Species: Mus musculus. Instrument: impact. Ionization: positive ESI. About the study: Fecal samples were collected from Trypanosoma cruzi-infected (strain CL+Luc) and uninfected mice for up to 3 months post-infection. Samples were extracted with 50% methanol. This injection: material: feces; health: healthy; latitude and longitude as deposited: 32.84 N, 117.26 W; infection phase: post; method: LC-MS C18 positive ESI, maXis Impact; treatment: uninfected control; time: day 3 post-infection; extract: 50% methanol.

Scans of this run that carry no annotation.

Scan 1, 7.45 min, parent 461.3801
DOMINANT, >40%	165.096
INTERMEDIATE, 10-40%	121.105	163.117	166.099	191.110	205.128
MINOR, <10%	109.106	123.122	133.105	135.121	137.100	147.122	149.099	151.081	173.136	177.097	179.112	427.360

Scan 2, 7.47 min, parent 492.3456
DOMINANT, >40%	165.095	205.126
INTERMEDIATE, 10-40%	131.075	133.106	147.119	191.110	203.111

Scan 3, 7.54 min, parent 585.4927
DOMINANT, >40%	279.235
INTERMEDIATE, 10-40%	95.090	131.074	261.224	280.236	297.247	583.357	583.861
MINOR, <10%	109.106	123.123	135.120	161.135	165.094	179.147	243.214	547.349	547.851	567.458

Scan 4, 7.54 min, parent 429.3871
DOMINANT, >40%	165.095
INTERMEDIATE, 10-40%	166.099
MINOR, <10%	81.076	95.091	109.104	121.108	123.122	135.081	137.102	147.122	149.134	151.081	159.121	189.168	205.126	215.179	427.361

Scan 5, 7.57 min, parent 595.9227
DOMINANT, >40%	99.085	103.046	117.096	131.074	151.078	175.138	457.331	462.272	562.364
INTERMEDIATE, 10-40%	157.124	193.067	205.115	233.184	337.257	419.224	562.868	569.379	594.353

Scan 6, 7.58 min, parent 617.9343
DOMINANT, >40%	108.090	117.094	175.134	233.178	540.004	615.386	616.341
INTERMEDIATE, 10-40%	99.085	103.043	131.075	163.101	405.213	429.288	455.991	463.243	477.992	579.329	614.899

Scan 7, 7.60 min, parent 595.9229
DOMINANT, >40%	117.095	175.135	569.381	593.353
INTERMEDIATE, 10-40%	87.049	99.084	103.043	115.080	131.076	157.108	157.128	193.070	361.182	403.363	419.231	457.330	462.268	535.310

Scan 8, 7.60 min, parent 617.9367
DOMINANT, >40%	87.049	99.084	103.044	115.081	117.097	131.074	165.097	175.138	405.208	429.290	455.985	463.252	477.987	540.005	591.897	614.409	616.343
INTERMEDIATE, 10-40%	233.179

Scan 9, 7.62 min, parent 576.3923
DOMINANT, >40%	103.045	117.097	375.198
INTERMEDIATE, 10-40%	87.052	157.127	161.084	175.132	255.163	276.071	317.162	389.252	433.244	491.280	540.376	547.358	548.373	549.322	550.334

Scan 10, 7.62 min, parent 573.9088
DOMINANT, >40%	87.050	103.044	115.080	117.095	175.135	547.365	549.329
INTERMEDIATE, 10-40%	99.085	157.106	157.127	276.070	313.203	375.202	433.236	447.297	491.275	547.868	571.395

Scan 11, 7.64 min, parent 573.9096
DOMINANT, >40%	87.049	103.043	117.096	175.137	276.070	491.288	547.365
INTERMEDIATE, 10-40%	79.071	99.086	101.103	233.180	375.203	433.238	547.869	549.329

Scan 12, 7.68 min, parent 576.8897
DOMINANT, >40%	117.099	375.202

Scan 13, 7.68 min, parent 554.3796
DOMINANT, >40%	117.096	118.095	175.139	389.211	525.360	525.855	551.347

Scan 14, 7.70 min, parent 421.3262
DOMINANT, >40%	165.096
INTERMEDIATE, 10-40%	177.096	205.128
MINOR, <10%	95.089	107.091	109.107	121.104	133.106	137.065	145.104	147.121	151.080	159.119	161.134	175.152	191.108	201.169	203.185

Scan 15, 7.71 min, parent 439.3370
DOMINANT, >40%	165.096
INTERMEDIATE, 10-40%	81.076	107.092	109.106	119.091	121.107	123.049	133.105	135.122	147.122	159.121	161.136	166.097	179.111	203.183	205.127
MINOR, <10%	151.080	177.095

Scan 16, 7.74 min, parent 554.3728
DOMINANT, >40%	133.103	145.092	313.202	505.331	517.294

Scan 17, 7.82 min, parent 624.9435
DOMINANT, >40%	622.029
INTERMEDIATE, 10-40%	117.095	540.007	623.034
MINOR, <10%	103.045	115.080	175.136	205.112	233.179	361.185	419.223	477.267	478.001	558.015	621.917

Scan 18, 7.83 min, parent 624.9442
DOMINANT, >40%	622.029
INTERMEDIATE, 10-40%	117.096	540.004	623.035
MINOR, <10%	87.050	99.085	103.043	115.080	157.105	175.137	233.178	361.187	477.266	535.307	558.021	621.926

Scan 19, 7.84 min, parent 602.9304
DOMINANT, >40%	103.044	117.094	165.094	175.138	433.240
INTERMEDIATE, 10-40%	87.049	99.087	108.091	137.112	157.110	157.125	233.179	313.204	331.218	389.255	491.293	549.327	576.896

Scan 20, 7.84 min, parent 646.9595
DOMINANT, >40%	117.095	165.096	175.136	471.382	643.427
INTERMEDIATE, 10-40%	103.043	131.078	186.131	233.176	255.160	313.197	347.174	389.255	405.205	463.249	472.386	579.345	645.454

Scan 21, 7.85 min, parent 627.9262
DOMINANT, >40%	117.097	175.137	361.186	535.306
INTERMEDIATE, 10-40%	87.049	99.086	103.043	108.091	157.108	157.124	313.204	331.215	371.246	389.253	419.222	447.301	505.342	593.348

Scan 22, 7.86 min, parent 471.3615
DOMINANT, >40%	321.276
INTERMEDIATE, 10-40%	135.122	151.080	165.093	322.283

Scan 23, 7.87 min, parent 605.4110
DOMINANT, >40%	165.096
INTERMEDIATE, 10-40%	103.043	117.093	175.136	375.204	433.240	549.322	603.408
MINOR, <10%	81.076	87.050	99.086	115.080	233.174	331.213	431.393	434.241	491.280	576.386

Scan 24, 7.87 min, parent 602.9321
DOMINANT, >40%	99.086	117.095	165.094	433.243
INTERMEDIATE, 10-40%	87.050	103.043	115.078	131.072	157.105	157.126	175.137	186.130	233.177	331.212	375.202	434.257	576.391	599.907

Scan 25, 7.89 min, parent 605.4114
DOMINANT, >40%	165.094	603.394
INTERMEDIATE, 10-40%	103.045	115.082	117.096	175.138	317.157	433.240	549.328	576.379

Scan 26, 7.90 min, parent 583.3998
DOMINANT, >40%	117.059	117.095	175.138	339.288	389.226	447.259	554.376
INTERMEDIATE, 10-40%	99.088	447.298	463.292	554.875

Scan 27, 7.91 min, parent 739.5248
DOMINANT, >40%	86.101	116.075	120.085	263.143	459.361
INTERMEDIATE, 10-40%	117.096	175.137	233.169	261.162	264.145	346.276	364.284	460.362	477.372	737.488	737.990
MINOR, <10%	461.368	624.437

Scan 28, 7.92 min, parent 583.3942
DOMINANT, >40%	117.059	117.096	145.092	175.137	389.216	505.297	554.371	563.358
INTERMEDIATE, 10-40%	313.200	389.252	429.278	447.249	554.885	555.370

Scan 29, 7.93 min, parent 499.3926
DOMINANT, >40%	496.320	497.327

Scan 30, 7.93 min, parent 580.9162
DOMINANT, >40%	117.060	117.096	175.136	447.263	554.373
INTERMEDIATE, 10-40%	87.048	126.027	145.093	233.180	389.207	389.249	554.879	563.336
